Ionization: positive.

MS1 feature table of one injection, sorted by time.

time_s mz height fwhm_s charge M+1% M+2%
899 224.993 1.0e1 5 - - -
900 522.509 2.5e1 12 - - -
900 538.533 1.9e1 5 - - -
900 494.827 1.3e1 10 - - -
900 137.972 1.2e1 7 - - -
900 454.439 1.0e1 5 - - -
900 180.003 5.1e0 4 - - -
900 548.534 2.2e1 2 - - -
900 114.018 1.6e1 6 - - -
900 644.630 1.5e1 5 - - -
900 182.194 1.4e1 9 - - -
900 469.461 6.1e0 4 - - -
901 143.000 3.7e1 5 - - -
901 512.534 1.9e1 5 - - -
901 546.508 2.1e1 5 - - -
901 102.127 1.5e1 4 - - -
901 207.026 1.1e1 6 - - -
901 689.706 6.7e0 3 - - -
902 145.962 4.5e1 12 - - -
902 101.014 3.1e1 9 - - -
902 117.963 1.8e1 12 - - -
902 635.641 1.2e1 3 - - -
902 575.554 9.1e0 5 - - -
902 596.636 1.9e1 3 - - -
902 660.658 1.5e1 5 - - -
902 563.553 1.3e1 8 - - -
903 507.291 2.9e1 3 - - -
903 470.481 1.3e1 4 - - -
903 146.990 2.6e1 3 - - -
903 548.526 2.2e1 3 - - -
903 526.551 2.1e1 4 - - -
903 494.488 2.1e1 7 - - -
903 506.484 2.0e1 9 - - -
903 124.970 1.4e1 8 - - -
904 142.996 3.5e1 11 - - -
904 482.477 2.7e1 5 - - -
904 576.562 2.0e1 6 1 50 -
904 165.997 3.8e1 20 - - -
904 138.985 3.7e1 5 - - -
904 538.540 3.2e1 9 - - -
904 522.517 2.7e1 5 - - -
904 286.914 2.5e1 5 - - -
904 256.917 2.2e1 8 - - -
904 504.459 1.5e1 5 - - -
904 157.089 8.2e0 5 - - -
905 113.520 1.4e1 4 - - -
905 535.524 1.3e1 4 - - -
905 282.923 7.7e0 5 - - -
905 510.508 3.0e1 4 - - -
905 338.348 2.6e1 3 - - -
905 241.891 2.4e1 4 - - -
905 588.569 2.0e1 5 1 40 -
905 103.964 1.6e1 3 - - -
905 137.970 1.4e1 5 - - -
906 110.022 2.7e1 31 - - -
906 550.548 2.3e1 6 - - -
906 313.915 2.2e1 7 - - -
906 113.970 2.1e1 12 - - -
906 485.501 7.1e0 3 - - -
906 112.429 6.1e0 3 - - -
906 244.894 2.2e1 9 - - -
906 224.998 1.3e1 2 - - -
906 500.525 1.0e1 6 - - -
907 117.966 2.2e1 9 - - -
907 512.543 2.0e1 6 - - -
907 167.992 1.7e1 5 - - -
907 685.632 9.1e0 4 - - -
907 114.021 2.6e1 27 - - -
907 630.606 1.9e1 4 - - -
907 111.282 1.5e1 8 - - -
907 617.577 1.3e1 4 - - -
907 706.715 9.1e0 4 - - -
908 536.528 3.6e1 8 - - -
908 541.211 2.4e1 4 - - -
908 638.655 1.8e1 8 - - -
908 616.575 1.8e1 6 - - -
908 632.628 1.7e1 10 - - -
908 103.958 1.4e1 7 - - -
908 354.945 8.1e0 5 - - -
908 552.560 3.6e1 6 - - -
908 578.572 2.6e1 5 - - -
908 677.675 1.1e1 5 - - -
908 149.035 5.2e0 3 - - -
909 634.646 2.7e1 9 - - -
909 672.661 1.5e1 3 - - -
909 452.417 1.5e1 5 - - -
909 110.980 9.3e0 10 - - -
909 508.496 3.5e1 12 - - -
909 592.598 2.7e1 4 - - -
909 662.660 2.2e1 5 - - -
909 624.653 2.2e1 6 - - -
909 586.545 1.6e1 7 - - -
909 295.907 7.1e0 3 - - -
910 467.289 1.6e1 7 - - -
910 302.907 1.3e1 3 - - -
910 603.562 1.1e1 5 - - -
910 498.509 2.7e1 10 - - -
910 658.641 1.9e1 10 - - -
910 565.566 1.9e1 6 - - -
910 688.670 1.6e1 4 - - -
910 640.661 1.5e1 4 - - -
910 103.965 1.4e1 4 - - -
911 313.286 4.3e1 7 - - -
911 114.018 2.8e1 4 - - -
911 608.620 2.3e1 3 - - -
911 688.685 1.8e1 6 - - -
911 430.847 5.1e0 4 - - -
911 138.984 3.4e1 19 - - -
911 620.633 2.6e1 4 - - -
911 558.528 1.6e1 4 - - -
911 109.524 1.2e1 14 - - -
911 530.475 9.6e0 3 - - -
912 548.519 2.9e1 6 - - -
912 564.553 2.9e1 6 - - -
912 100.958 1.9e1 5 - - -
912 185.996 1.4e1 4 - - -
912 561.545 1.3e1 6 - - -
912 511.532 1.0e1 4 - - -
912 110.525 4.7e0 5 - - -
912 578.582 3.2e1 4 - - -
912 594.594 2.5e1 5 - - -
912 574.535 2.4e1 5 - - -
912 604.578 2.4e1 5 - - -
912 563.549 1.4e1 4 - - -
912 678.696 1.2e1 3 - - -
912 111.779 7.3e0 3 - - -
913 101.512 4.0e1 42 - - -
913 101.015 3.8e1 10 - - -
913 590.581 2.9e1 6 - - -
913 539.548 1.5e1 3 - - -
913 678.601 9.2e0 5 - - -
913 622.639 3.7e1 13 - - -
913 506.482 1.8e1 7 - - -
913 698.645 1.6e1 4 - - -
913 600.564 1.5e1 5 - - -
913 102.513 1.4e1 11 - - -
913 528.553 1.2e1 3 - - -
914 552.551 3.2e1 5 - - -
914 554.573 3.0e1 13 - - -
914 606.604 2.9e1 3 - - -
914 546.518 2.4e1 5 - - -
914 568.593 2.3e1 10 - - -
914 636.670 1.9e1 4 - - -
914 313.911 1.9e1 4 - - -
914 518.487 1.5e1 7 - - -
914 580.595 3.0e1 4 - - -
915 592.582 2.8e1 6 - - -
915 634.631 2.4e1 6 - - -
915 610.638 2.1e1 4 - - -
915 676.676 2.1e1 5 - - -
915 616.576 2.0e1 7 - - -
915 224.999 1.6e1 9 - - -
915 178.996 1.1e1 7 - - -
915 291.893 7.1e0 4 - - -
915 538.539 3.6e1 5 - - -
915 117.969 2.4e1 4 - - -
915 593.594 1.6e1 5 - - -
915 167.991 1.6e1 5 - - -
915 125.973 1.3e1 4 - - -
915 718.726 8.3e0 5 - - -
916 536.533 3.5e1 8 - - -
916 650.673 2.1e1 7 - - -
916 456.461 1.2e1 5 - - -
916 928.273 1.2e1 5 - - -
916 450.397 1.1e1 5 - - -
916 111.976 9.7e0 7 - - -
916 524.527 4.3e1 4 - - -
916 142.999 3.4e1 4 - - -
916 578.576 3.3e1 3 - - -
916 618.620 3.1e1 6 - - -
916 596.630 2.6e1 3 - - -
916 500.513 1.0e1 3 - - -
916 102.094 1.0e1 6 - - -
917 548.528 3.9e1 5 - - -
917 338.352 3.1e1 12 - - -
917 110.969 1.5e1 7 - - -
917 626.582 1.1e1 3 - - -
917 154.970 9.1e0 4 - - -
917 638.322 6.1e0 7 - - -
917 512.527 2.9e1 6 - - -
917 256.931 2.5e1 4 - - -
917 666.691 1.6e1 4 - - -
918 146.986 3.1e1 5 - - -
918 588.559 2.8e1 13 - - -
918 609.612 2.1e1 5 - - -
918 927.250 1.9e1 6 - - -
918 637.662 1.8e1 6 - - -
918 493.479 1.0e1 5 - - -
918 110.941 8.1e0 4 - - -
918 550.544 4.1e1 10 - - -
918 141.961 3.5e1 5 - - -
918 520.499 3.1e1 5 - - -
918 649.641 1.7e1 5 - - -
918 274.903 1.2e1 5 - - -
919 522.508 3.2e1 4 - - -
919 286.916 2.5e1 6 - - -
919 575.537 1.7e1 10 - - -
919 603.585 1.2e1 2 - - -
919 125.979 1.1e1 8 - - -
919 570.499 1.1e1 3 - - -
919 638.652 1.8e1 4 - - -
919 586.548 1.8e1 4 - - -
919 511.514 1.6e1 7 - - -
919 672.664 1.5e1 4 - - -
919 509.492 1.5e1 4 - - -
920 548.522 3.2e1 3 - - -
920 616.587 2.4e1 5 - - -
920 241.895 2.1e1 3 - - -
920 102.131 1.9e1 4 - - -
920 100.963 1.7e1 4 - - -
920 635.655 1.4e1 4 - - -
920 659.651 1.4e1 7 - - -
920 606.608 2.9e1 4 - - -
920 690.705 1.5e1 3 - - -
920 105.959 1.0e1 9 - - -
921 496.496 3.4e1 5 - - -
921 595.593 2.6e1 5 - - -
921 498.515 2.2e1 10 - - -
921 656.617 1.6e1 4 - - -
921 573.523 1.0e1 8 - - -
921 519.476 8.5e0 5 - - -
921 165.994 3.9e1 4 - - -
921 715.206 2.5e1 9 - - -
921 688.674 1.5e1 4 - - -
921 761.604 6.1e0 4 - - -
922 313.284 2.6e1 5 - - -
922 636.647 2.6e1 5 - - -
922 551.551 2.5e1 5 - - -
922 594.611 3.4e1 6 - - -
922 646.626 2.4e1 3 - - -
922 577.578 1.6e1 4 - - -
922 341.909 1.2e1 13 - - -
922 110.916 7.6e0 5 - - -
923 659.631 1.2e1 4 - - -
923 427.308 9.1e0 6 - - -
923 145.962 4.5e1 11 - - -
923 702.680 1.1e1 6 - - -
924 562.548 4.3e1 5 - - -
924 453.794 2.3e1 6 - - -
924 662.678 2.1e1 6 - - -
924 157.002 1.4e1 5 - - -
924 178.998 1.2e1 5 - - -
924 113.968 1.2e1 8 - - -
924 518.480 1.2e1 3 - - -
924 574.541 3.3e1 9 - - -
924 537.537 2.9e1 4 - - -
924 142.999 2.9e1 6 - - -
924 610.632 2.6e1 7 - - -
924 660.642 2.2e1 4 - - -
924 644.622 2.0e1 6 - - -
924 494.818 1.6e1 7 - - -
925 576.556 4.4e1 5 - - -
925 494.471 2.2e1 7 - - -
925 549.537 2.1e1 5 - - -
925 621.620 1.8e1 4 - - -
925 490.450 1.4e1 5 - - -
925 102.097 1.3e1 6 - - -
925 500.527 1.1e1 11 - - -
925 149.025 1.1e1 11 - - -
925 661.661 1.0e1 4 - - -
925 578.560 4.3e1 3 - - -
925 624.639 3.1e1 8 1 33 -
925 546.513 2.4e1 4 - - -
925 383.281 1.4e1 5 - - -
925 682.630 1.4e1 3 - - -
926 536.525 3.9e1 9 - - -
926 506.482 2.1e1 9 - - -
926 481.450 6.1e0 7 - - -
926 524.522 4.4e1 4 - - -
926 622.647 3.4e1 4 - - -
926 596.626 2.8e1 6 - - -
926 663.679 1.9e1 4 - - -
926 605.582 1.9e1 8 - - -
926 698.674 1.6e1 5 - - -
927 548.523 4.4e1 7 - - -
927 616.600 3.3e1 5 - - -
927 708.703 2.0e1 4 - - -
927 102.135 1.8e1 9 - - -
927 684.636 1.3e1 6 - - -
927 295.901 7.1e0 5 - - -
927 676.674 2.7e1 6 - - -
927 138.981 2.6e1 8 - - -
927 553.575 2.3e1 4 - - -
927 664.688 2.3e1 4 - - -
927 102.132 2.2e1 4 - - -
927 630.614 2.1e1 8 - - -
927 103.960 1.8e1 16 - - -
927 528.558 1.7e1 7 - - -
927 701.673 1.2e1 6 - - -
927 273.184 1.1e1 5 - - -
927 136.023 9.1e0 5 - - -
928 550.533 4.2e1 2 - - -
928 534.512 3.5e1 6 - - -
928 560.537 3.4e1 10 - - -
928 138.986 2.9e1 8 - - -
928 182.202 1.6e1 6 - - -
928 313.913 1.6e1 3 - - -
928 102.512 1.5e1 9 - - -
928 535.511 2.1e1 9 - - -
928 114.018 1.8e1 6 - - -
928 556.585 1.5e1 7 - - -
929 568.588 3.1e1 5 - - -
929 600.572 2.6e1 5 - - -
929 691.674 1.2e1 5 - - -
930 594.599 4.0e1 3 - - -
930 166.000 3.8e1 3 - - -
930 620.617 3.5e1 4 - - -
930 650.664 3.4e1 7 - - -
930 660.652 2.6e1 8 - - -
930 593.590 2.6e1 5 - - -
930 716.216 1.8e1 3 - - -
930 103.965 1.8e1 3 - - -
930 484.500 2.2e1 4 - - -
930 542.566 2.0e1 6 - - -
930 258.911 8.9e0 7 - - -
931 484.492 2.1e1 5 - - -
931 663.658 1.6e1 4 - - -
931 606.605 4.1e1 9 - - -
931 576.570 3.7e1 3 - - -
931 512.531 3.4e1 3 - - -
931 574.551 2.9e1 11 - - -
931 616.588 2.8e1 3 - - -
931 609.632 2.7e1 3 - - -
931 572.539 2.1e1 3 - - -
931 927.271 1.9e1 5 - - -
931 587.547 1.4e1 6 - - -
931 716.699 1.3e1 4 - - -
931 136.027 1.0e1 3 - - -
931 171.165 9.0e0 4 - - -
931 102.075 8.1e0 10 - - -
932 618.597 3.2e1 8 - - -
932 100.961 1.6e1 9 - - -
932 105.961 1.1e1 10 - - -
932 562.544 4.5e1 10 1 55 -
932 594.613 4.4e1 5 - - -
932 508.497 3.6e1 15 - - -
932 494.483 2.7e1 6 - - -
932 658.641 2.0e1 4 - - -
932 101.976 9.1e0 3 - - -
933 498.513 3.0e1 12 - - -
933 629.599 1.3e1 5 - - -
933 246.892 1.1e1 5 - - -
933 565.563 3.2e1 18 - - -
933 101.013 2.9e1 21 - - -
933 165.995 2.6e1 11 - - -
933 586.539 2.0e1 6 - - -
933 659.624 1.9e1 12 - - -
933 506.487 1.9e1 4 - - -
933 569.587 1.7e1 4 - - -
933 413.282 1.4e1 5 - - -
933 611.652 1.3e1 6 - - -
933 526.430 1.1e1 5 - - -
934 138.980 2.5e1 4 - - -
934 549.523 2.3e1 11 - - -
934 714.692 2.0e1 6 - - -
934 678.683 1.7e1 4 - - -
934 643.595 1.3e1 7 - - -
934 746.761 8.1e0 7 - - -
934 648.655 3.6e1 6 - - -
934 607.610 2.9e1 7 - - -
934 556.569 2.5e1 4 - - -
934 480.449 2.1e1 2 - - -
934 558.523 1.9e1 5 - - -
934 694.682 1.6e1 5 - - -
934 113.970 1.4e1 3 - - -
934 453.799 1.4e1 3 - - -
934 601.550 1.3e1 3 - - -
935 632.624 3.0e1 11 - - -
935 110.021 2.2e1 13 - - -
935 554.587 4.1e1 7 - - -
935 604.588 3.7e1 6 - - -
935 577.561 2.7e1 8 - - -
935 528.546 2.4e1 4 - - -
935 927.253 1.9e1 5 - - -
935 114.021 1.4e1 7 - - -
935 429.421 1.3e1 4 - - -
935 101.970 1.0e1 8 - - -
936 604.595 4.3e1 7 - - -
936 622.638 4.2e1 3 - - -
936 146.985 2.8e1 7 - - -
936 587.555 2.4e1 3 - - -
936 597.601 2.0e1 3 - - -
936 686.678 1.8e1 9 - - -
936 468.473 1.5e1 7 - - -
936 100.086 5.1e0 5 - - -
936 510.514 4.3e1 17 - - -
936 186.991 3.6e1 6 - - -
936 582.601 3.6e1 4 - - -
936 677.696 1.8e1 5 - - -
936 136.031 1.1e1 5 - - -
937 385.361 1.9e1 4 - - -
937 113.524 8.1e0 7 - - -
937 648.645 3.3e1 5 - - -
937 508.491 3.3e1 3 - - -
937 633.639 2.3e1 5 - - -
937 103.960 2.2e1 10 - - -
937 117.963 1.4e1 12 - - -
937 172.991 9.1e0 7 - - -
937 391.299 9.1e0 5 - - -
938 522.507 3.9e1 4 - - -
